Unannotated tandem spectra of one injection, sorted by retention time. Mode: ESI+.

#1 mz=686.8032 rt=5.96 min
{"productMz": [87.0402, 87.0674, 99.0718, 117.0837, 137.1028, 175.1324, 190.9000, 233.1755, 252.2763, 264.2703, 278.9268, 282.2769, 333.1912, 337.1077, 338.1077, 344.0742, 418.9886, 465.2824, 553.8603, 592.4163, 595.1708, 597.3082, 612.8963, 648.6283, 666.6423, 668.6144, 684.6540, 686.7956],
 "ab": [24, 14, 20, 15, 13, 34, 24, 31, 16, 14, 13, 15, 14, 19, 14, 14, 13, 14, 15, 14, 13, 13, 14, 28, 72, 13, 53, 100]}

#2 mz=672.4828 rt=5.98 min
{"productMz": [81.0245, 99.0770, 101.0890, 108.0787, 115.0714, 117.0859, 137.1014, 157.1172, 159.1354, 166.1207, 175.1287, 177.1177, 185.1162, 190.1292, 215.1510, 224.1647, 233.1738, 244.1658, 291.2188, 302.2189, 407.2997, 429.2780, 445.2763, 447.3096, 503.3239, 505.3405, 563.3807, 668.4463],
 "ab": [19, 26, 17, 22, 19, 100, 19, 24, 13, 15, 36, 10, 21, 10, 13, 16, 21, 12, 15, 19, 12, 10, 12, 15, 12, 12, 12, 11]}

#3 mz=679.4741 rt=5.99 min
{"productMz": [115.0708, 175.1435, 186.1226, 190.8985, 244.1694, 247.8303, 286.1859, 300.2888, 337.1045, 338.1024, 365.1373, 366.1394, 367.1418, 409.7764, 438.2896, 466.3022, 467.3089, 482.3126, 495.8319, 496.3345, 506.3388, 525.3497, 603.9024, 676.7894, 677.1183, 677.4567, 677.5714, 677.7931],
 "ab": [13, 7, 5, 6, 6, 6, 7, 5, 50, 10, 100, 29, 8, 7, 21, 6, 10, 6, 6, 5, 6, 5, 9, 13, 7, 15, 5, 5]}

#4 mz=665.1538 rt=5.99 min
{"productMz": [81.0657, 87.0376, 99.0742, 101.0935, 108.0808, 115.0712, 117.0862, 133.0840, 137.1038, 157.1187, 159.1324, 166.1260, 175.1311, 215.1613, 233.1728, 250.2508, 251.1876, 267.1756, 273.1559, 291.2142, 307.2584, 344.1382, 349.2546, 386.2256, 409.7612, 551.3219, 607.4059, 663.4623],
 "ab": [8, 10, 27, 10, 53, 14, 100, 10, 27, 28, 11, 21, 81, 21, 47, 8, 8, 15, 9, 31, 8, 8, 9, 12, 12, 13, 13, 20]}

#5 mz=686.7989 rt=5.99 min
{"productMz": [108.0807, 117.0859, 155.0768, 157.1255, 175.1299, 233.1721, 247.8280, 262.2003, 282.2811, 291.1508, 291.2223, 300.2875, 305.8701, 337.1037, 371.1871, 389.2527, 414.7338, 447.3050, 475.9200, 505.3342, 648.6143, 666.6457, 667.4366, 667.6426, 668.6463, 675.4905, 684.6541, 686.8032],
 "ab": [7, 24, 9, 10, 15, 8, 7, 7, 19, 9, 9, 12, 7, 11, 7, 13, 8, 8, 11, 8, 9, 38, 7, 15, 7, 7, 17, 100]}

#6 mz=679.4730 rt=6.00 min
{"productMz": [81.0236, 115.0687, 117.0842, 186.1221, 214.1387, 233.1720, 244.1609, 247.8285, 267.1756, 285.8517, 302.2071, 302.7113, 337.1061, 365.1368, 366.1405, 366.1885, 379.2381, 438.7852, 447.3046, 496.3293, 505.3328, 525.8481, 662.6600, 666.6418, 676.7913, 677.1217, 677.4496, 679.4644],
 "ab": [8, 5, 6, 7, 4, 5, 6, 8, 11, 9, 6, 4, 44, 100, 25, 6, 4, 4, 7, 7, 5, 4, 6, 5, 4, 7, 9, 6]}

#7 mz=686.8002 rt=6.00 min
{"productMz": [87.0335, 108.0775, 117.0879, 137.1116, 175.1290, 215.1480, 232.1169, 233.1701, 252.2693, 282.2744, 283.1318, 287.1834, 291.2114, 302.2417, 331.7293, 337.1051, 345.2061, 465.3410, 521.4929, 522.8566, 666.6365, 667.6375, 679.4709, 682.2552, 683.5668, 684.6479, 685.1503, 686.8018],
 "ab": [11, 11, 18, 10, 27, 7, 8, 11, 8, 6, 7, 8, 8, 7, 7, 10, 7, 7, 7, 8, 34, 13, 8, 6, 8, 34, 8, 100]}

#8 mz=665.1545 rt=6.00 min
{"productMz": [99.0763, 101.0878, 108.0799, 115.0708, 117.0853, 136.8957, 137.1043, 157.1221, 166.1247, 175.1315, 195.1445, 216.1570, 233.1768, 244.1215, 247.8328, 251.0572, 267.1870, 291.2102, 293.1867, 337.0997, 349.2604, 407.2983, 495.2750, 551.3218, 657.3671, 657.4687, 662.6589, 663.6539],
 "ab": [36, 31, 71, 30, 100, 18, 31, 20, 26, 26, 30, 14, 27, 14, 13, 16, 14, 23, 14, 25, 19, 16, 22, 16, 14, 25, 18, 14]}

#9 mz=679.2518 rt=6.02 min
{"productMz": [115.0730, 117.0851, 157.1024, 186.1259, 215.1609, 233.1646, 244.1682, 247.8297, 280.2613, 286.8542, 325.2156, 337.1044, 338.1117, 365.1360, 366.1348, 367.1477, 389.2479, 437.2643, 438.7969, 445.2804, 466.8253, 496.3316, 524.3399, 524.8522, 525.3471, 632.4155, 662.6838, 677.1163],
 "ab": [5, 6, 5, 13, 5, 6, 5, 5, 6, 6, 7, 44, 15, 100, 20, 5, 8, 5, 5, 6, 5, 11, 5, 5, 10, 5, 5, 17]}

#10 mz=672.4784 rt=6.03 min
{"productMz": [79.0563, 99.0766, 108.0811, 115.0696, 117.0865, 137.1037, 156.0896, 157.0980, 166.1240, 175.1306, 186.1222, 195.1482, 206.1387, 215.1577, 224.1637, 233.1726, 234.8341, 235.1566, 244.1894, 254.1830, 273.1850, 291.2159, 331.2243, 389.2413, 447.2979, 503.3245, 505.3339, 621.4139],
 "ab": [10, 27, 34, 61, 100, 25, 15, 10, 49, 37, 35, 26, 24, 22, 12, 31, 13, 10, 9, 10, 15, 11, 10, 14, 14, 10, 15, 32]}

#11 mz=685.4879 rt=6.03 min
{"productMz": [83.0046, 87.0375, 101.0908, 117.0856, 118.0936, 137.1033, 166.1252, 175.1320, 233.1728, 252.2645, 261.1340, 282.2809, 283.2565, 286.1881, 289.9684, 305.8815, 321.1167, 344.9055, 371.2412, 386.2234, 408.2575, 448.2907, 483.3530, 648.6238, 666.6367, 667.6485, 668.6389, 682.8723],
 "ab": [16, 39, 19, 56, 16, 28, 23, 50, 37, 16, 17, 75, 25, 16, 17, 16, 16, 19, 30, 16, 16, 17, 21, 24, 100, 29, 28, 21]}

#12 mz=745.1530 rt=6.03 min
{"productMz": [83.0777, 87.0392, 117.0888, 137.1011, 157.1215, 175.1306, 224.1656, 233.1740, 247.8266, 253.1006, 317.8888, 337.1139, 342.2188, 344.8965, 408.9736, 425.3002, 439.3202, 503.3260, 545.8820, 563.3693, 599.4478, 657.4800, 658.2731, 679.4597, 687.1268, 692.7726, 715.5205, 742.5949],
 "ab": [23, 44, 57, 40, 32, 100, 23, 51, 48, 30, 22, 42, 29, 25, 23, 24, 32, 23, 25, 37, 25, 25, 23, 29, 78, 30, 23, 34]}

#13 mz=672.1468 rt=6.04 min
{"productMz": [87.0407, 99.0766, 115.0713, 117.0861, 137.1024, 157.1039, 166.1277, 175.1313, 186.1140, 195.1484, 215.1481, 233.1773, 244.1638, 273.1936, 291.2159, 302.2100, 317.8961, 367.2781, 389.2633, 398.2747, 447.2877, 465.3454, 505.3340, 506.3419, 561.3621, 621.4164, 668.1180, 668.4524],
 "ab": [18, 27, 38, 100, 50, 37, 46, 77, 17, 37, 23, 66, 24, 23, 28, 25, 20, 17, 26, 23, 33, 26, 58, 20, 20, 24, 23, 56]}

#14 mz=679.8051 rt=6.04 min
{"productMz": [99.0758, 157.1079, 175.1158, 186.1212, 203.0922, 206.1379, 214.1307, 233.1730, 247.8244, 248.1638, 251.8178, 337.1048, 338.1143, 360.2486, 365.1364, 366.1450, 409.2655, 437.2927, 438.2873, 447.2957, 467.3152, 467.8148, 553.3532, 563.4005, 621.4315, 662.6429, 677.1230, 677.4555],
 "ab": [9, 7, 5, 12, 6, 7, 6, 10, 6, 7, 6, 53, 7, 7, 100, 18, 11, 6, 18, 9, 14, 7, 8, 6, 6, 6, 5, 10]}

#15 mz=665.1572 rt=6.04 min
{"productMz": [87.0392, 99.0751, 101.0870, 108.0804, 115.0707, 116.0745, 117.0889, 137.1014, 157.1188, 166.1241, 175.1300, 186.1212, 204.1513, 233.1745, 262.1971, 266.2472, 267.1721, 291.2190, 309.2310, 368.2705, 425.3188, 429.0886, 551.3294, 662.4386, 662.6402, 663.4530, 663.4951, 663.6450],
 "ab": [20, 12, 11, 48, 21, 9, 60, 47, 26, 8, 100, 10, 18, 32, 7, 10, 7, 20, 8, 8, 12, 10, 10, 7, 11, 17, 7, 7]}

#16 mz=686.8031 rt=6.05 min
{"productMz": [87.0368, 101.0894, 115.0721, 117.0873, 137.1040, 157.1191, 166.1275, 175.1336, 195.1450, 223.0613, 225.0405, 264.2644, 282.2782, 300.2870, 355.0713, 356.0666, 357.0629, 359.0216, 360.0276, 361.0339, 389.7809, 429.0919, 445.1238, 466.8212, 648.6269, 666.6475, 684.6483, 686.8014],
 "ab": [6, 5, 15, 13, 12, 9, 13, 8, 6, 7, 5, 6, 7, 9, 7, 7, 5, 7, 6, 6, 5, 9, 8, 5, 6, 8, 24, 100]}

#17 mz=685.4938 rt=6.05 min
{"productMz": [108.0829, 109.0848, 117.0853, 175.1323, 176.1329, 223.0612, 233.1767, 247.8305, 262.1912, 264.2758, 308.6714, 349.2592, 355.0670, 359.0271, 369.2341, 371.0544, 371.1019, 372.0992, 373.1040, 409.2751, 429.1001, 430.0804, 438.2921, 445.1098, 446.1192, 657.4906, 666.6422, 667.6542],
 "ab": [54, 38, 67, 40, 41, 59, 43, 53, 41, 29, 29, 36, 100, 35, 29, 31, 95, 50, 30, 44, 62, 29, 40, 56, 40, 29, 71, 38]}

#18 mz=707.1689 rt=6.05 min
{"productMz": [117.0854, 175.1297, 224.0597, 233.1819, 281.0686, 287.0045, 291.2101, 298.0830, 299.0644, 301.0593, 337.1042, 342.0128, 355.0683, 357.0710, 359.0418, 361.0157, 361.6781, 365.1348, 366.1390, 371.0981, 372.1068, 373.0995, 374.1058, 446.1265, 447.1221, 448.1203, 483.3452, 707.1670],
 "ab": [6, 4, 6, 4, 3, 3, 3, 5, 3, 4, 6, 4, 4, 5, 3, 4, 3, 38, 6, 5, 15, 10, 3, 5, 5, 7, 4, 100]}

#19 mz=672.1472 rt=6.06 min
{"productMz": [108.0821, 117.0859, 137.1012, 157.1215, 166.1259, 175.1277, 176.1339, 186.1220, 195.1487, 204.1532, 233.1846, 239.0932, 273.1898, 291.2094, 302.7059, 331.2264, 359.0225, 361.0228, 389.2508, 398.2867, 430.0866, 431.0794, 447.2848, 505.3319, 563.3711, 621.4224, 668.4516, 668.7817],
 "ab": [41, 76, 42, 19, 21, 100, 18, 20, 40, 19, 15, 18, 18, 21, 13, 26, 17, 16, 17, 15, 26, 45, 20, 24, 30, 19, 26, 19]}

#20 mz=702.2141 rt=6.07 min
{"productMz": [149.0402, 206.1368, 223.0598, 224.0690, 225.0440, 226.0424, 239.0930, 267.1723, 281.0495, 284.9978, 297.0786, 298.0764, 299.0609, 355.0674, 356.0685, 357.0710, 359.0365, 365.1373, 371.1044, 372.1004, 373.0812, 429.0879, 431.0863, 445.1175, 446.1220, 447.1209, 505.3335, 687.7951],
 "ab": [14, 12, 14, 15, 18, 11, 17, 10, 13, 11, 28, 10, 45, 99, 15, 17, 16, 23, 100, 27, 18, 32, 15, 44, 17, 14, 9, 11]}

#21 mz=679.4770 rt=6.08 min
{"productMz": [99.0754, 117.0850, 175.1319, 186.1214, 215.1434, 244.1676, 267.1765, 273.1958, 337.1018, 338.1114, 351.2246, 365.1382, 366.1365, 379.2430, 380.2433, 380.7501, 409.2723, 437.2811, 438.2902, 447.2974, 467.3011, 506.3410, 525.3551, 554.3853, 574.3865, 632.4304, 677.1217, 677.4589],
 "ab": [11, 18, 7, 17, 9, 10, 15, 8, 31, 11, 10, 100, 20, 6, 8, 6, 13, 10, 11, 6, 14, 6, 7, 7, 9, 7, 7, 6]}

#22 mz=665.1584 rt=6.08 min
{"productMz": [87.0369, 99.0745, 101.0897, 108.0804, 115.0697, 117.0860, 118.0938, 137.1026, 157.1186, 159.1334, 166.1252, 175.1312, 176.1321, 195.1501, 204.1548, 233.1714, 262.1945, 291.2151, 359.0341, 367.2742, 407.2991, 429.0884, 430.0947, 465.3503, 483.3551, 541.4034, 663.4595, 663.5470],
 "ab": [13, 16, 10, 60, 20, 100, 6, 38, 7, 10, 33, 65, 6, 6, 18, 42, 7, 26, 12, 13, 6, 22, 9, 6, 10, 7, 7, 7]}

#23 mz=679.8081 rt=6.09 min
{"productMz": [99.0725, 117.0868, 175.1322, 186.1203, 215.1465, 247.8293, 273.1841, 305.8687, 322.2047, 337.1031, 338.1047, 351.7280, 365.1357, 366.1392, 380.2470, 380.7474, 389.2447, 409.7595, 438.2945, 438.7924, 447.2922, 467.3040, 496.3391, 525.3497, 563.3740, 676.7853, 677.1226, 677.4574],
 "ab": [14, 9, 13, 25, 14, 21, 12, 12, 10, 47, 14, 9, 100, 22, 12, 10, 10, 12, 13, 12, 11, 13, 10, 17, 12, 13, 14, 11]}

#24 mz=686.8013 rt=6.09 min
{"productMz": [99.0765, 115.0718, 117.0860, 137.0957, 157.1194, 175.1280, 186.1228, 204.1511, 225.0461, 233.1707, 282.2803, 302.2111, 337.1028, 355.0688, 359.0348, 360.0315, 371.1036, 372.1009, 409.2637, 430.0883, 438.2826, 445.1307, 446.1337, 505.3346, 666.6334, 667.6420, 684.6616, 686.7989],
 "ab": [8, 10, 15, 11, 6, 12, 6, 6, 8, 9, 15, 7, 6, 13, 8, 6, 12, 9, 7, 7, 7, 7, 7, 7, 28, 8, 20, 100]}

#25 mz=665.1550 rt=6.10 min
{"productMz": [87.0371, 99.0751, 101.0914, 108.0819, 115.0712, 117.0857, 118.0892, 135.0953, 137.1012, 157.1222, 159.1369, 166.1242, 173.1114, 175.1299, 176.1322, 195.1472, 204.1533, 224.1692, 233.1749, 262.1945, 291.2155, 349.2632, 367.2651, 407.3044, 425.3035, 483.3458, 523.3828, 662.6407],
 "ab": [18, 21, 6, 52, 21, 79, 6, 6, 43, 9, 6, 23, 9, 100, 8, 17, 8, 8, 43, 8, 15, 9, 9, 6, 8, 9, 6, 9]}

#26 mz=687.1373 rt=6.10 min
{"productMz": [79.0589, 87.0376, 108.0809, 115.0692, 117.0862, 137.1042, 157.0976, 166.1269, 173.1077, 175.1297, 233.1721, 254.1821, 261.1399, 291.2112, 331.2290, 337.1081, 349.2603, 371.1039, 383.2605, 389.2490, 525.3510, 541.3937, 564.3705, 621.4264, 666.6425, 679.4689, 684.6468, 687.1362],
 "ab": [4, 5, 5, 4, 18, 3, 3, 5, 4, 21, 12, 3, 5, 3, 3, 3, 3, 3, 4, 3, 3, 4, 3, 3, 11, 3, 9, 100]}

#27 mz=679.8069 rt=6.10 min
{"productMz": [81.0251, 99.0748, 117.0856, 186.1222, 206.1399, 215.1448, 233.1781, 267.1765, 272.1803, 305.8716, 337.1060, 338.1057, 351.2245, 365.1377, 366.1404, 409.2651, 409.7631, 438.2837, 447.2957, 467.3040, 496.3369, 496.8351, 505.3397, 563.3782, 676.7881, 677.1217, 677.4465, 677.4830],
 "ab": [14, 14, 10, 19, 8, 10, 9, 11, 8, 13, 69, 9, 11, 100, 41, 12, 13, 32, 10, 14, 20, 16, 10, 11, 12, 24, 11, 9]}

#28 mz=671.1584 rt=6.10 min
{"productMz": [81.0257, 87.0371, 99.0749, 101.0921, 108.0802, 115.0698, 117.0861, 137.1025, 157.1159, 166.1223, 175.1310, 176.7877, 186.1201, 195.1463, 195.8021, 215.1477, 224.1680, 233.1747, 244.1617, 273.1812, 291.2147, 389.2524, 447.2956, 505.3426, 563.3746, 621.4176, 667.4501, 667.7906],
 "ab": [19, 27, 23, 21, 53, 23, 45, 47, 23, 100, 61, 21, 41, 46, 29, 37, 17, 28, 21, 23, 33, 20, 43, 51, 24, 21, 30, 58]}

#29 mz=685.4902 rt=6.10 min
{"productMz": [99.0763, 101.0869, 108.0793, 115.0720, 117.0850, 157.1229, 159.1456, 166.1258, 175.1305, 176.1333, 233.1699, 253.1958, 264.2631, 267.1757, 271.8257, 282.2809, 290.1564, 291.2206, 300.2893, 363.9131, 438.7880, 447.2828, 465.2839, 467.8188, 505.3249, 666.6406, 679.4622, 682.5623],
 "ab": [73, 23, 33, 36, 79, 29, 17, 21, 100, 22, 62, 21, 21, 20, 24, 31, 21, 38, 23, 27, 25, 19, 22, 34, 24, 72, 27, 21]}

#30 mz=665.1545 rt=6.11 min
{"productMz": [87.0372, 99.0746, 101.0901, 108.0805, 115.0689, 117.0864, 118.0894, 137.1023, 146.1101, 157.1191, 159.1329, 166.1241, 175.1308, 176.1336, 195.1465, 204.1514, 215.1604, 224.1650, 231.1598, 233.1718, 262.1934, 291.2168, 349.2531, 407.3021, 425.3065, 483.3436, 663.4605, 663.5490],
 "ab": [12, 22, 9, 43, 19, 100, 6, 42, 10, 9, 6, 32, 95, 14, 18, 16, 9, 8, 5, 35, 6, 21, 11, 7, 9, 12, 10, 7]}

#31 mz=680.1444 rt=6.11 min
{"productMz": [99.0747, 115.0729, 117.0851, 175.1321, 186.1190, 215.1455, 228.8166, 244.1681, 247.8332, 251.1863, 267.1754, 305.8702, 306.2072, 325.2188, 337.1058, 344.8979, 365.1351, 366.1411, 380.2443, 389.2536, 438.2908, 438.7937, 447.2859, 466.8069, 467.3086, 505.3349, 525.3547, 582.3832],
 "ab": [8, 8, 7, 11, 15, 11, 13, 10, 13, 11, 15, 7, 9, 8, 43, 13, 100, 22, 10, 9, 28, 7, 10, 9, 7, 15, 12, 8]}

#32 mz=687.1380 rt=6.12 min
{"productMz": [99.0765, 108.0828, 117.0851, 137.1035, 157.1189, 166.1240, 175.1312, 176.1359, 186.1221, 204.1515, 233.1715, 244.1665, 282.2812, 322.1983, 380.7458, 407.2968, 438.2851, 447.3002, 467.3071, 525.3608, 621.4249, 666.6403, 667.6508, 679.4798, 683.5788, 684.6584, 685.4519, 687.1359],
 "ab": [4, 7, 7, 5, 4, 4, 10, 3, 5, 3, 15, 4, 4, 2, 4, 3, 4, 4, 3, 3, 4, 6, 3, 4, 2, 6, 3, 100]}

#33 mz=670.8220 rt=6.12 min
{"productMz": [81.0244, 99.0742, 108.0795, 115.0724, 117.0850, 118.0887, 137.1019, 157.1036, 166.1247, 175.1283, 185.1143, 186.1247, 195.1475, 215.1475, 233.1711, 259.8476, 273.1844, 291.2159, 331.2389, 447.2979, 456.3116, 505.3297, 545.3732, 563.3734, 621.4186, 667.4573, 667.7918, 668.1270],
 "ab": [27, 31, 88, 27, 61, 18, 56, 37, 63, 100, 33, 32, 37, 68, 28, 19, 19, 64, 18, 52, 22, 34, 18, 35, 19, 44, 54, 18]}

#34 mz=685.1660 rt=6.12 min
{"productMz": [87.0360, 99.0757, 101.0931, 108.0798, 115.0689, 117.0844, 137.1016, 175.1292, 176.1319, 215.1532, 232.1138, 233.1803, 235.1617, 247.8316, 248.1607, 267.1776, 282.2781, 291.2164, 300.2838, 337.1021, 380.7439, 387.9583, 483.3506, 554.8702, 575.8136, 643.4294, 666.6379, 679.4658],
 "ab": [45, 27, 36, 66, 100, 99, 46, 96, 26, 24, 41, 35, 39, 35, 38, 28, 28, 42, 29, 41, 37, 26, 38, 26, 24, 26, 49, 37]}

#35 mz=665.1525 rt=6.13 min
{"productMz": [87.0379, 99.0753, 101.0900, 108.0803, 115.0705, 116.0730, 117.0869, 137.1029, 157.1176, 166.1248, 173.1124, 175.1304, 176.1332, 195.1472, 204.1538, 231.1579, 233.1722, 251.1837, 262.1965, 291.2159, 367.2639, 407.3002, 425.3112, 465.3474, 483.3444, 541.3962, 607.3967, 663.4730],
 "ab": [28, 27, 18, 54, 23, 5, 100, 46, 26, 27, 7, 61, 10, 7, 22, 8, 49, 4, 7, 12, 10, 8, 10, 7, 7, 6, 4, 5]}

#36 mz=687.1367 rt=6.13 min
{"productMz": [87.0351, 99.0784, 108.0806, 115.0700, 117.0858, 157.1194, 166.1266, 175.1300, 233.1715, 253.1883, 267.1771, 291.2288, 305.8771, 331.2112, 365.1476, 425.3111, 447.2934, 483.3593, 505.3293, 525.3498, 525.8388, 621.4142, 649.6488, 666.6349, 679.4543, 684.6373, 685.4926, 687.1339],
 "ab": [2, 2, 13, 4, 17, 3, 11, 10, 7, 3, 2, 3, 2, 2, 2, 2, 3, 3, 3, 2, 2, 3, 2, 5, 5, 6, 5, 100]}

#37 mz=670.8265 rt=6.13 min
{"productMz": [99.0758, 101.0902, 108.0796, 115.0717, 117.0860, 137.1023, 157.1177, 166.1272, 175.1283, 185.1159, 186.1210, 195.1465, 195.8021, 206.1345, 215.1465, 233.1733, 253.8445, 273.1874, 302.7055, 389.2672, 447.2957, 505.3301, 563.3859, 621.4304, 667.4477, 667.7902, 668.1229, 668.7917],
 "ab": [31, 19, 52, 31, 98, 75, 37, 69, 78, 29, 46, 57, 25, 18, 81, 100, 21, 30, 19, 19, 44, 45, 18, 19, 42, 46, 21, 20]}

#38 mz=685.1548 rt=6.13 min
{"productMz": [87.0396, 99.0760, 108.0812, 117.0876, 137.1061, 175.1303, 186.1203, 204.1541, 233.1728, 247.8332, 261.1242, 282.2755, 286.8524, 291.2119, 325.2207, 331.2208, 380.7484, 467.3067, 495.8297, 496.3271, 496.8251, 572.2346, 657.4822, 666.6495, 670.4692, 680.4580, 680.5123, 685.1554],
 "ab": [32, 51, 39, 100, 77, 59, 23, 24, 61, 16, 20, 25, 25, 17, 46, 16, 22, 19, 16, 21, 16, 16, 16, 28, 19, 21, 22, 18]}

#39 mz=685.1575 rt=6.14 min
{"productMz": [99.0750, 101.0919, 108.0812, 115.0707, 117.0861, 137.1027, 157.1205, 166.1252, 175.1320, 195.1433, 204.1538, 213.1174, 215.1458, 224.1700, 233.1732, 282.2812, 291.2152, 305.8694, 407.3029, 409.7594, 415.7409, 438.7942, 447.2928, 483.3547, 584.3921, 657.4767, 666.6373, 680.4655],
 "ab": [46, 14, 35, 21, 93, 16, 17, 27, 100, 10, 23, 11, 15, 11, 26, 13, 26, 26, 12, 14, 15, 14, 14, 14, 11, 12, 31, 14]}

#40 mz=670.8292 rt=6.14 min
{"productMz": [81.0221, 87.0380, 99.0750, 101.0926, 108.0803, 115.0689, 117.0865, 137.1032, 157.1195, 166.1250, 175.1304, 185.1157, 186.1205, 195.1489, 195.8011, 215.1447, 224.1679, 233.1730, 235.1617, 244.1669, 273.1872, 291.2108, 313.2009, 389.2574, 447.2932, 505.3333, 563.3773, 621.4164],
 "ab": [15, 23, 22, 19, 57, 31, 78, 58, 38, 47, 100, 16, 40, 29, 47, 22, 22, 30, 15, 13, 20, 22, 13, 29, 36, 36, 13, 29]}

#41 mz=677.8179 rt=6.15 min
{"productMz": [81.0266, 117.0880, 175.1297, 186.1217, 215.1454, 233.1741, 244.1642, 247.8325, 267.1765, 273.1847, 337.1046, 338.1080, 351.7260, 365.1353, 366.1377, 380.7473, 408.2570, 409.2709, 438.2893, 447.2974, 467.3094, 467.8143, 496.3336, 496.8297, 505.3308, 525.3481, 554.3722, 583.3901],
 "ab": [11, 28, 14, 16, 10, 17, 10, 9, 16, 18, 62, 14, 9, 100, 19, 8, 9, 11, 25, 13, 15, 12, 24, 15, 10, 9, 16, 10]}

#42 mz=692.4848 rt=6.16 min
{"productMz": [99.0743, 101.0916, 108.0790, 115.0711, 117.0859, 137.1010, 157.1175, 166.1216, 175.1294, 176.1308, 186.1235, 195.1458, 195.7994, 204.1525, 215.1432, 233.1747, 273.1925, 279.1900, 291.2145, 389.2447, 427.3081, 447.3002, 465.3405, 505.3347, 513.3584, 563.3704, 621.4187, 688.8095],
 "ab": [18, 29, 15, 40, 100, 37, 39, 22, 55, 24, 28, 29, 21, 32, 36, 31, 35, 15, 24, 25, 17, 18, 18, 19, 19, 26, 21, 19]}

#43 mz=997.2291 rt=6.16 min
{"productMz": [99.0777, 101.0906, 108.0809, 115.0688, 117.0863, 133.0834, 137.1045, 157.1171, 159.1344, 175.1295, 176.1352, 204.1497, 233.1755, 262.1940, 291.2155, 291.7170, 320.7389, 337.1118, 349.2610, 407.3033, 426.3191, 436.3191, 465.3300, 495.3624, 541.3902, 542.3983, 658.4835, 715.5062],
 "ab": [27, 38, 14, 30, 85, 13, 30, 39, 32, 100, 12, 37, 82, 59, 59, 15, 12, 23, 19, 31, 14, 12, 15, 13, 16, 15, 22, 17]}

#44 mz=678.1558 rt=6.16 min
{"productMz": [117.0870, 157.0979, 186.1249, 215.1506, 233.1731, 247.8247, 248.1618, 267.1782, 273.1877, 305.8649, 313.1959, 325.2176, 337.1030, 338.1025, 351.2249, 365.1362, 366.1396, 389.2513, 409.2658, 409.7640, 438.2908, 438.7902, 447.2983, 466.3012, 467.3050, 496.3313, 525.8566, 554.3748],
 "ab": [18, 11, 11, 12, 12, 12, 10, 10, 11, 15, 10, 9, 46, 16, 9, 100, 25, 17, 13, 10, 16, 13, 13, 9, 17, 14, 8, 9]}

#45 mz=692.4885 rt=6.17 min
{"productMz": [99.0745, 101.0919, 115.0709, 117.0861, 137.1031, 157.1207, 166.1241, 175.1304, 186.1217, 195.1428, 206.1420, 215.1487, 233.1731, 244.1631, 253.8574, 273.1826, 291.2126, 337.9088, 349.2548, 350.2629, 389.2511, 447.2933, 505.3396, 563.3759, 621.4266, 679.4615, 689.8433, 690.7921],
 "ab": [38, 24, 30, 100, 42, 23, 49, 52, 51, 26, 39, 51, 62, 48, 16, 31, 28, 22, 23, 20, 28, 57, 33, 26, 29, 45, 15, 35]}

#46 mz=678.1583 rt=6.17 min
{"productMz": [81.0265, 117.0873, 175.1316, 186.1226, 244.1630, 247.8298, 267.1771, 273.1849, 313.1977, 337.1073, 365.1380, 366.1306, 380.2468, 380.7510, 389.2498, 400.2641, 409.2720, 438.2837, 438.7872, 447.2932, 467.3105, 467.8108, 468.3075, 524.3459, 525.3553, 554.3726, 621.4185, 662.6486],
 "ab": [10, 13, 9, 19, 16, 13, 24, 10, 9, 40, 100, 11, 24, 9, 16, 11, 18, 25, 9, 22, 19, 9, 9, 13, 22, 9, 12, 9]}

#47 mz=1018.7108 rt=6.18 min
{"productMz": [87.0372, 117.0881, 157.1198, 175.1337, 186.1227, 193.1435, 244.1747, 291.2106, 293.2044, 337.1108, 353.2048, 376.1370, 398.2276, 476.3395, 504.3328, 564.3779, 621.4055, 679.4626, 701.9149, 737.5008, 839.4837, 853.5829, 970.6919, 1014.8004, 1015.7816, 1016.2236, 1016.7326, 1018.7037],
 "ab": [2, 3, 4, 4, 3, 3, 2, 2, 2, 3, 2, 2, 2, 2, 3, 3, 3, 3, 2, 5, 2, 3, 2, 2, 2, 6, 10, 100]}

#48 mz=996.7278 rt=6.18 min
{"productMz": [87.0376, 99.0752, 101.0898, 115.0684, 117.0860, 137.1030, 157.1191, 159.1367, 166.1285, 175.1306, 176.1369, 195.1495, 204.1555, 215.1635, 231.1555, 233.1722, 234.1736, 262.1925, 291.2169, 320.2406, 329.2454, 349.2517, 367.2695, 378.7821, 541.3971, 599.4387, 657.4810, 715.5237],
 "ab": [22, 36, 16, 18, 53, 36, 35, 14, 12, 100, 14, 15, 29, 15, 13, 50, 20, 36, 59, 26, 15, 32, 11, 12, 17, 13, 11, 11]}

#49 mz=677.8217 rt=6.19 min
{"productMz": [157.1002, 157.1181, 186.1232, 215.1453, 247.8288, 248.1587, 267.1754, 286.8598, 313.1986, 337.1048, 338.1093, 365.1372, 366.1335, 380.2466, 389.2546, 409.2691, 409.7701, 438.2858, 438.7895, 447.2917, 458.3009, 467.3111, 467.8048, 496.3309, 505.3372, 525.3531, 525.8569, 554.3732],
 "ab": [10, 16, 26, 16, 10, 12, 23, 9, 14, 47, 9, 100, 12, 18, 21, 30, 14, 25, 14, 20, 10, 26, 10, 18, 13, 18, 13, 15]}

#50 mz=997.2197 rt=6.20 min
{"productMz": [87.0378, 99.0766, 101.0928, 115.0702, 117.0868, 157.1240, 159.1269, 166.1224, 173.1189, 175.1305, 195.1457, 204.1505, 224.1633, 231.1507, 233.1702, 234.1723, 262.1929, 263.1971, 291.2142, 292.2225, 309.2294, 320.2400, 329.2424, 349.2576, 408.3031, 465.3525, 503.3653, 599.4391],
 "ab": [26, 12, 16, 24, 37, 18, 11, 21, 16, 100, 15, 17, 12, 11, 83, 14, 26, 10, 46, 13, 12, 9, 12, 23, 13, 13, 11, 12]}

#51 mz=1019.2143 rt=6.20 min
{"productMz": [176.1333, 215.1449, 229.1392, 235.1549, 283.9359, 337.1076, 398.2659, 458.1395, 619.4030, 621.4137, 678.4482, 679.4495, 698.4471, 700.0787, 714.4160, 736.9329, 737.5089, 741.8826, 795.5576, 893.5965, 895.0320, 982.1686, 1016.2214, 1016.6022, 1016.7412, 1017.2250, 1017.6893, 1019.2081],
 "ab": [2, 2, 2, 2, 2, 2, 2, 2, 2, 4, 2, 3, 2, 2, 2, 2, 4, 2, 4, 2, 2, 2, 8, 2, 14, 8, 3, 100]}

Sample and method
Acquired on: maXis
Study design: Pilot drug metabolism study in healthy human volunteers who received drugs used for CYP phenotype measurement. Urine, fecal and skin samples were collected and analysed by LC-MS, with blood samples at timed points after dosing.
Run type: blank
Project: DrugMetabolism
Tags: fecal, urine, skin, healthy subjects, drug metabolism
